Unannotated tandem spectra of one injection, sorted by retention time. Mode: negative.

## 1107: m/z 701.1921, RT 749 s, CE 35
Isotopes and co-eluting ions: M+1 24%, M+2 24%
503.0855 3
539.2649 3
665.2437 100

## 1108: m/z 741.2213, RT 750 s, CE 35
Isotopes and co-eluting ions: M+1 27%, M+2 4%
458.9465 54
604.0451 66
605.2626 100
704.3692 13
705.0988 62
724.6819 49
733.6382 16

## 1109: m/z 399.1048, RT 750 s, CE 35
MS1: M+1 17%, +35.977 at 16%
160.1519 3
242.1024 3
253.0795 5
262.1543 100
341.3131 11

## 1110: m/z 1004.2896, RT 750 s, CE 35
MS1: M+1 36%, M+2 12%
665.1584 7
703.2675 100
746.2062 9

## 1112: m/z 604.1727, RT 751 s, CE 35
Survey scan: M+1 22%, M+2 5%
202.0136 5
262.0352 100

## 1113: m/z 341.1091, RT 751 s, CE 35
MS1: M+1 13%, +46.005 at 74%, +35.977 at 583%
100.9417 5
112.9999 26
118.9792 13
130.9377 11
143.0444 22
148.9188 6
160.9065 23
179.0325 100

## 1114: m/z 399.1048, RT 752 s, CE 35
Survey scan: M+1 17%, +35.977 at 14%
195.0126 5
236.8867 9
262.1498 100
338.1823 23
341.3548 7
369.1429 3
381.1068 32

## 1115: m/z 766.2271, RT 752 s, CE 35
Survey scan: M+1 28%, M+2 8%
262.0600 100
385.4013 10
424.4614 5
443.0622 7
666.2388 8
668.1412 22

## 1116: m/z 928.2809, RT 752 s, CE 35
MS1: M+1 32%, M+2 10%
262.1244 100
263.1530 57
502.8482 19
544.2366 32
665.1962 12
666.2241 90
831.2379 14
884.2576 41
905.5069 39

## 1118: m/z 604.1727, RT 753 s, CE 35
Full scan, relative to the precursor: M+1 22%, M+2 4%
202.0651 6
262.0923 100

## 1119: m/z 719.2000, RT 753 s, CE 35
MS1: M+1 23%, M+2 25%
318.3189 10
341.3159 10
377.1735 100
437.2713 10
455.0357 14
496.2439 17
552.0345 13
556.2151 18
557.2111 23
581.4370 13
658.6622 12
680.1295 11
680.9620 10
700.4656 12

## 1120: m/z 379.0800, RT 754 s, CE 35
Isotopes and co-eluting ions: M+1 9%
217.0912 8
341.1559 100
342.1395 34
343.1915 9

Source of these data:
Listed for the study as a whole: food metagenome, blank sample
Instrument: LTQ-FT (Thermo Fisher Scientific)
This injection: organism: food metagenome; food: Tofu
Data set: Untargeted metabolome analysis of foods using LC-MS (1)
